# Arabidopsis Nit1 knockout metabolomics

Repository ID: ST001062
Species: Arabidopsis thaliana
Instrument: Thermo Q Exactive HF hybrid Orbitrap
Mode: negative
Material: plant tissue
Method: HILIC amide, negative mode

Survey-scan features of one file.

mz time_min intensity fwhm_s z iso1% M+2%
146.938 11.47 3.9e5 3 - - -
103.919 11.48 2.3e5 5 - - -
133.013 11.49 4.3e5 3 - - -
132.867 11.50 2.9e5 3 - - -
146.938 11.51 4.2e5 7 1 2 -
112.984 11.52 5.7e5 3 - - -
256.955 11.52 2.2e5 68 - - -
190.928 11.54 4.7e5 94 - - -
132.867 11.60 3.2e5 6 - - -
96.968 11.62 2.4e5 4 - - -
112.984 11.62 5.8e5 5 - - -
96.968 11.66 2.2e5 2 - - -
195.905 11.67 2.4e6 92 - - -
239.904 11.67 1.2e6 89 - - -
178.977 11.67 7.2e5 35 - - -
112.984 11.67 5.5e5 4 1 4 -
132.867 11.67 3.3e5 4 - - -
186.897 11.67 3.2e5 103 - - -
152.978 11.67 2.6e5 29 - - -
146.965 11.68 3.5e6 17 - - -
134.864 11.68 2.1e5 121 - - -
154.973 11.70 2.9e5 37 - - -
180.973 11.71 9.9e5 34 - - -
206.972 11.71 4.5e5 39 - - -
96.968 11.71 2.4e5 5 - - -
96.968 11.77 2.2e5 14 - - -
132.867 11.78 2.8e5 3 - - -
192.022 11.78 2.3e5 140 1 22 -
112.984 11.82 5.2e5 7 - - -
213.916 11.82 2.5e5 85 - - -
103.919 11.82 3.0e5 34 - - -
168.886 11.86 1.5e6 109 1 3 32
212.884 11.86 6.6e5 110 - - -
122.893 11.86 3.4e5 57 - - -
132.867 11.86 3.1e5 6 - - -
133.013 11.89 5.8e5 3 - - -
133.013 11.93 5.9e5 2 - - -
133.013 11.99 6.0e5 4 - - -
133.013 12.12 7.3e5 16 - - -
132.867 12.16 3.0e5 6 - - -
112.984 12.21 5.8e5 25 1 4 -
275.997 12.26 4.1e5 99 - - -
132.867 12.26 2.5e5 16 - - -
112.984 12.37 5.7e5 13 - - -
133.013 12.39 6.2e5 2 - - -
101.023 12.40 5.7e5 6 - - -
101.023 12.54 6.0e5 13 - - -
112.984 12.55 5.6e5 5 - - -
395.882 12.61 2.2e5 66 - - -
132.867 12.61 2.4e5 16 - - -
112.984 12.63 5.5e5 11 - - -
133.013 12.67 7.1e5 3 - - -
101.023 12.76 5.2e5 9 - - -
133.013 12.79 7.6e5 15 - - -
129.975 12.80 2.1e5 59 - - -
112.984 12.83 5.9e5 7 - - -
101.023 12.88 4.8e5 8 - - -
112.984 12.95 5.3e5 6 - - -
133.013 12.97 7.2e5 7 - - -
101.023 13.00 4.1e5 2 - - -
133.013 13.04 7.5e5 8 - - -
101.023 13.04 4.6e5 9 - - -
91.002 13.10 1.9e6 55 - - -
112.984 13.17 5.2e5 5 - - -
100.932 13.17 2.2e5 3 - - -
112.985 13.20 4.7e5 3 - - -
231.943 13.24 1.5e6 110 - - -
316.921 13.24 7.5e5 94 - - -
133.013 13.24 7.4e5 7 - - -
401.899 13.24 5.3e5 58 - - -
101.023 13.24 4.1e5 9 - - -
245.895 13.25 6.9e5 123 - - -
486.877 13.25 2.1e5 27 - - -
133.013 13.26 6.8e5 3 - - -
91.002 13.28 1.8e6 8 - - -
112.984 13.32 4.8e5 7 - - -
101.023 13.33 4.2e5 2 - - -
100.932 13.33 2.2e5 3 - - -
211.946 13.37 3.7e5 83 - - -
210.950 13.37 3.3e5 89 - - -
112.985 13.38 4.7e5 2 - - -
101.023 13.38 4.1e5 6 - - -
91.002 13.42 1.9e6 49 - - -
209.949 13.43 2.5e6 88 - - -
243.899 13.43 1.8e6 123 - - -
100.932 13.43 2.5e5 3 - - -
119.946 13.47 2.2e5 5 - - -
133.013 13.51 5.9e5 2 - - -
100.932 13.52 2.7e5 3 - - -
417.873 13.55 3.0e5 71 - - -
116.927 13.56 2.3e5 2 - - -
119.946 13.57 2.1e5 5 - - -
112.984 13.58 4.2e5 3 - - -
133.013 13.59 6.3e5 13 - - -
116.927 13.60 2.3e5 8 - - -
119.946 13.60 2.1e5 3 - - -
112.984 13.67 4.2e5 5 - - -
119.946 13.69 2.4e5 9 - - -
134.894 13.73 2.5e5 26 - - -
112.984 13.74 4.0e5 7 - - -
100.932 13.75 3.5e5 11 - - -
100.933 13.81 3.9e5 3 - - -
133.013 13.83 6.1e5 14 - - -
112.984 13.86 4.0e5 4 - - -
100.932 13.91 4.5e5 7 - - -
112.984 13.91 4.0e5 7 - - -
119.946 13.91 2.4e5 4 - - -
332.895 13.93 2.4e5 81 - - -
134.894 13.95 2.2e5 4 - - -
133.013 13.95 5.4e5 7 - - -
116.927 13.96 2.9e5 3 - - -
112.984 14.01 3.5e5 4 - - -
100.932 14.02 5.8e5 7 - - -
162.939 14.03 6.6e5 61 - - -
101.023 14.03 3.3e5 20 - - -
116.927 14.03 3.0e5 3 - - -
119.946 14.03 2.8e5 9 - - -
134.894 14.05 2.2e5 3 - - -
100.932 14.07 5.6e5 2 - - -
115.920 14.07 2.0e5 21 - - -
116.927 14.07 3.5e5 2 - - -
134.894 14.10 3.1e5 3 - - -
133.013 14.12 4.8e5 5 - - -
116.927 14.12 3.6e5 3 - - -
112.984 14.12 3.6e5 2 - - -
100.932 14.14 6.7e5 5 - - -
134.894 14.14 3.3e5 2 - - -
162.939 14.16 7.0e5 18 - - -
116.927 14.16 3.9e5 3 - - -
115.920 14.16 2.5e5 7 - - -
91.002 14.18 1.8e6 5 - - -
112.985 14.19 3.4e5 1 - - -
134.894 14.24 2.6e5 1 - - -
100.932 14.27 9.6e5 8 - - -
119.946 14.27 3.5e5 3 - - -
101.023 14.27 3.4e5 18 - - -
161.913 14.27 3.3e5 68 - - -
116.927 14.27 4.6e5 6 - - -
115.920 14.28 3.1e5 6 - - -
119.946 14.31 3.5e5 2 - - -
133.013 14.32 5.0e5 11 - - -
100.932 14.33 1.1e6 3 - - -
116.927 14.33 5.4e5 3 - - -
119.946 14.33 4.2e5 3 - - -
91.002 14.34 1.9e6 11 - - -
100.932 14.39 1.2e6 3 - - -
116.927 14.40 5.2e5 1 - - -
119.946 14.40 5.3e5 2 - - -
133.013 14.41 5.6e5 5 - - -
134.894 14.41 4.5e5 1 - - -
119.946 14.43 5.7e5 2 - - -
128.034 14.45 2.1e6 153 - - -
134.894 14.45 6.5e5 4 - - -
116.927 14.45 5.9e5 5 - - -
121.943 14.45 2.1e5 2 - - -
100.932 14.46 1.5e6 6 - - -
115.920 14.48 5.2e5 12 - - -
133.013 14.48 5.3e5 2 - - -
115.920 14.49 5.2e5 2 - - -
134.894 14.50 3.7e5 1 - - -
133.013 14.50 5.5e5 1 - - -
128.034 14.51 1.9e6 1 - - -
100.932 14.51 1.6e6 1 - - -
119.946 14.51 6.2e5 2 - - -
116.927 14.51 5.4e5 2 - - -
115.920 14.53 5.5e5 2 - - -
91.002 14.53 1.7e6 1 - - -
121.943 14.54 2.2e5 2 - - -
119.946 14.55 6.7e5 2 - - -
133.013 14.55 5.6e5 4 - - -
121.943 14.56 2.4e5 3 - - -
100.932 14.56 1.7e6 6 - - -
119.946 14.63 7.9e5 6 - - -
116.927 14.63 5.3e5 3 - - -
101.023 14.65 2.7e5 10 - - -
101.933 14.67 2.1e5 6 - - -
133.013 14.68 5.8e5 6 - - -
116.927 14.68 5.1e5 4 - - -
101.933 14.69 2.2e5 11 - - -
119.946 14.71 7.7e5 5 - - -
101.023 14.72 2.4e5 2 - - -
119.946 14.76 8.4e5 3 - - -
133.013 14.76 5.9e5 9 - - -
116.927 14.76 4.8e5 7 - - -
100.932 14.77 1.9e6 15 - - -
101.023 14.80 2.3e5 3 - - -
91.002 14.81 1.8e6 24 - - -
119.946 14.82 8.9e5 4 - - -
128.034 14.86 2.1e6 22 - - -
101.023 14.86 2.6e5 3 - - -
116.927 14.87 4.6e5 4 - - -
112.985 14.87 4.4e5 1 - - -
100.932 14.87 1.8e6 2 - - -
119.946 14.87 8.8e5 4 - - -
134.894 14.89 3.4e5 2 - - -
133.013 14.90 6.1e5 1 - - -
116.927 14.94 4.7e5 5 - - -
121.943 14.94 3.1e5 24 - - -
100.932 14.94 1.9e6 4 - - -
119.946 14.94 8.9e5 3 - - -
133.013 14.94 6.4e5 3 - - -
119.946 14.98 9.6e5 2 - - -
